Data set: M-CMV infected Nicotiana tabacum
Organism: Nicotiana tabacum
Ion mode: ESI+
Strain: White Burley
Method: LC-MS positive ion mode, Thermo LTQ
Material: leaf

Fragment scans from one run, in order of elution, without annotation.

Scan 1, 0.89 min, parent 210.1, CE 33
Peak m/z: 175.0,191.6,192.9
Relative intensity: 4,2,100

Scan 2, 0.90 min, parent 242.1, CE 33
Peak m/z: 189.0,205.4,206.1,206.8,224.0,224.9
Relative intensity: 13,1,1,15,100,21

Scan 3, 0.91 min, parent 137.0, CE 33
Peak m/z: 135.9,137.0
Relative intensity: 100,10

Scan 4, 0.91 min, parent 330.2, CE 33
Peak m/z: 135.9,162.9,198.1,217.1,240.9,259.0,276.9,295.0,312.3,313.1
Relative intensity: 1,3,3,2,4,24,8,100,4,8

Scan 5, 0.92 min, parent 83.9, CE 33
Peak m/z: 83.9
Relative intensity: 100

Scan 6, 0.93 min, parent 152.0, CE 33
Peak m/z: 109.0,109.9,123.0,124.0,133.0,134.0,134.9,135.9,152.0
Relative intensity: 1,5,7,2,1,1,31,2,100

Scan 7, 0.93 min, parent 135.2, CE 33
Peak m/z: 73.8,88.9,106.1,106.9,108.0,115.8,116.9,118.0,118.8,135.2
Relative intensity: 2,71,2,23,1,17,12,2,2,100

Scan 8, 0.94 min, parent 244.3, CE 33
Peak m/z: 81.9,83.9,84.9,112.0,199.2,215.2,216.2,225.1,226.1,227.1
Relative intensity: 3,100,5,45,2,40,5,9,9,6

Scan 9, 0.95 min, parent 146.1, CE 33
Peak m/z: 59.8,86.0,86.9,87.9,99.0,103.9,105.0,111.1,126.9,127.9,129.0,130.0,146.0
Relative intensity: 7,15,46,1,1,42,1,1,4,61,35,1,100

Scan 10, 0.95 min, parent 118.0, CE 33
Peak m/z: 71.9,117.9
Relative intensity: 100,33

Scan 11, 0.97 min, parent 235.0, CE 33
Peak m/z: 71.9,118.1,162.0,179.2,188.0,189.0,189.8,191.0,199.2,202.0,206.0,207.0,208.0,216.1,217.0,218.0,234.9
Relative intensity: 4,100,1,3,2,13,25,2,1,2,2,7,1,6,23,1,3

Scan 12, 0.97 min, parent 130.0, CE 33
Peak m/z: 66.9,69.9,73.9,82.9,83.9,84.9,85.9,101.0,102.0,110.9,111.9,113.1,129.9
Relative intensity: 1,1,1,1,3,11,1,1,1,4,36,1,100

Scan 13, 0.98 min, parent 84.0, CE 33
Peak m/z: 83.8
Relative intensity: 100

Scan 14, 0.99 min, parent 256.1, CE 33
Peak m/z: 123.9
Relative intensity: 100

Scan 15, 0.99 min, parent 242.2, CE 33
Peak m/z: 76.0,129.9,162.9,177.1,207.0,219.7,223.3,224.8,233.9,235.1
Relative intensity: 1,1,1,3,3,3,2,100,2,1

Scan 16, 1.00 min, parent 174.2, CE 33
Peak m/z: 116.0,128.0,129.0,155.1,156.1,157.0
Relative intensity: 1,100,5,2,4,4

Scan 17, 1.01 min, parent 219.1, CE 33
Peak m/z: 71.8,84.0,89.9,97.9,114.0,116.1,120.0,121.9,130.0,136.1,156.0,157.0,158.0,159.0,169.4,170.1,172.1,173.0,174.1,183.1,184.1,186.1,187.0,190.9,200.6,201.3,202.1,203.1
Relative intensity: 14,2,100,83,2,1,6,6,18,3,9,2,7,3,5,15,2,13,3,2,2,2,13,4,22,92,91,5

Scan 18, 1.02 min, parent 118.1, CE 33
Peak m/z: 71.8,75.8,84.9,98.9,99.8,100.9,118.0
Relative intensity: 98,5,1,3,7,2,100

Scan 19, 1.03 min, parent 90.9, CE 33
Peak m/z: 61.9,72.9,90.9
Relative intensity: 3,11,100

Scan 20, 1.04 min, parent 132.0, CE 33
Peak m/z: 69.0,87.0,112.9,114.0,132.1
Relative intensity: 3,4,1,4,100

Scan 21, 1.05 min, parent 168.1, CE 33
Peak m/z: 150.0
Relative intensity: 100

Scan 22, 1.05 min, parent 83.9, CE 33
Peak m/z: 83.9
Relative intensity: 100

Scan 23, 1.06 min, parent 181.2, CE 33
Peak m/z: 132.1,133.1,134.0,135.0,136.1,138.1,144.8,148.9,152.0,161.0,162.1,163.0,164.1
Relative intensity: 3,57,100,32,4,1,1,2,1,2,8,20,5

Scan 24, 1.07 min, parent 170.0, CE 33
Peak m/z: 124.0,151.1,152.9
Relative intensity: 100,2,28

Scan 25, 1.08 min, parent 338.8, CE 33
Peak m/z: 123.9,153.1,169.9
Relative intensity: 7,5,100

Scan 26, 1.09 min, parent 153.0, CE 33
Peak m/z: 95.0,97.0,101.9,107.0,109.0,124.1,124.9,125.9,132.9,134.0,135.0,135.9,153.0
Relative intensity: 1,2,1,34,1,6,97,5,6,1,10,100,8

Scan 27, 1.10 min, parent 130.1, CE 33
Peak m/z: 69.9,84.0,85.0,111.0,112.0,112.9,129.9
Relative intensity: 1,36,1,2,1,1,100

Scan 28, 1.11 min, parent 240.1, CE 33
Peak m/z: 133.1,161.2,197.1,198.1,211.1,212.1,223.2
Relative intensity: 2,2,100,9,30,3,4

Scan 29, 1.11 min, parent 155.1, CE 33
Peak m/z: 101.9,107.0,107.9,109.0,136.9,137.9
Relative intensity: 1,8,27,21,100,79

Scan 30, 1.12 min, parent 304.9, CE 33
Peak m/z: 107.1,136.0,153.0
Relative intensity: 2,7,100

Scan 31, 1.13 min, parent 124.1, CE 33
Peak m/z: 123.0,123.9
Relative intensity: 6,100

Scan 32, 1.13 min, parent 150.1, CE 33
Peak m/z: 104.0,123.1,132.1,132.9,133.9
Relative intensity: 32,1,8,100,2

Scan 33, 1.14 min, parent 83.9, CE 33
Peak m/z: 84.0
Relative intensity: 100

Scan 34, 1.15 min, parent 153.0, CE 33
Peak m/z: 106.9,135.8
Relative intensity: 34,100

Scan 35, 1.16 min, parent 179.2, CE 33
Peak m/z: 84.0,121.9,123.0,130.0,133.0,136.1,146.0,148.1,149.1,150.1,160.9,161.9
Relative intensity: 1,11,1,5,3,3,1,100,10,5,2,6

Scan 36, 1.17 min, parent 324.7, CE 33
Peak m/z: 99.9,162.1,163.2,164.1,189.9,202.0,205.1,209.1,216.0,219.0,242.3,250.1,261.9,263.1,278.0,280.0,281.3,287.8,288.6,291.9,293.1,295.5,302.7,306.0,307.1,308.1,308.9,313.9
Relative intensity: 7,8,89,7,10,12,10,9,10,8,11,22,11,16,15,12,12,12,20,15,8,17,10,62,100,23,9,8

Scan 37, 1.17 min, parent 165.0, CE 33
Peak m/z: 79.8,83.9,84.8,93.9,95.0,105.9,106.9,107.9,120.0,120.9,130.0,131.0,132.1,133.0,134.1,165.2
Relative intensity: 1,5,6,1,2,19,41,1,2,10,2,10,17,100,4,2

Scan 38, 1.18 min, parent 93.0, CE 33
Peak m/z: 91.8,92.9
Relative intensity: 13,100

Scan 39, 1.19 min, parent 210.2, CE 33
Peak m/z: 175.0,192.9
Relative intensity: 5,100

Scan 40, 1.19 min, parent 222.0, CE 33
Peak m/z: 112.9,143.0,169.0,186.1,186.9,203.3,204.2,205.0
Relative intensity: 10,1,13,9,100,2,15,14

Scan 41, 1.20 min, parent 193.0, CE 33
Peak m/z: 145.9,146.9,175.0
Relative intensity: 1,6,100

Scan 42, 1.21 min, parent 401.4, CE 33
Peak m/z: 144.9,147.4,163.0,173.0,205.0,221.3,239.1,250.4,254.9,283.0,293.0,301.3,304.9,310.6,321.1,322.4,328.2,338.1,340.3,356.0,366.9,368.6,382.3,383.3,384.3,385.3,386.3,391.4
Relative intensity: 11,47,32,17,22,15,12,53,24,18,26,99,14,28,13,34,25,18,21,31,15,20,55,100,79,83,20,24

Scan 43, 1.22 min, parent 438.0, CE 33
Peak m/z: 348.1,394.0
Relative intensity: 1,100

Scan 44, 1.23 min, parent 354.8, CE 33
Peak m/z: 130.1,132.0,163.2,258.5,267.0,285.1,293.2,310.1,335.4,336.9
Relative intensity: 2,2,100,3,5,5,1,1,1,6

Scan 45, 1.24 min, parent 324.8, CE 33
Peak m/z: 100.0,111.8,119.9,132.0,133.0,163.1,169.0,177.2,192.1,224.3,233.1,247.3,259.9,262.4,264.2,268.3,278.5,279.8,280.5,287.5,288.4,291.9,293.1,305.1,306.1,307.1,308.3,315.5
Relative intensity: 3,1,4,7,2,64,2,1,5,2,2,2,1,3,2,2,4,2,1,2,6,100,3,4,43,16,5,1

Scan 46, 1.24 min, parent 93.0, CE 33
Peak m/z: 70.0,74.5,92.9
Relative intensity: 5,9,100

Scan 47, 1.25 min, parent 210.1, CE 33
Peak m/z: 175.0,193.0
Relative intensity: 6,100

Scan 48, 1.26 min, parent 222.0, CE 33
Peak m/z: 112.9,142.8,169.0,186.8,202.9,204.2,205.0
Relative intensity: 9,1,10,100,1,13,14

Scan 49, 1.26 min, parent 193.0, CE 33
Peak m/z: 146.9,174.9
Relative intensity: 5,100

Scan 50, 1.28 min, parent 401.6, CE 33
Peak m/z: 163.0,174.0,181.1,197.3,205.0,210.1,223.0,238.3,240.2,246.0,251.3,269.6,276.3,296.4,298.0,300.0,321.4,326.6,356.3,365.1,366.1,367.2,368.0,382.2,383.2,384.6,385.3,393.0
Relative intensity: 8,6,5,10,16,10,10,6,5,5,7,5,4,7,4,5,5,5,5,10,7,21,6,18,20,31,100,22

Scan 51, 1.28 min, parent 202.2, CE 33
Peak m/z: 61.9,84.0,101.9,123.0,146.1,184.1,185.2
Relative intensity: 7,1,100,2,10,1,1
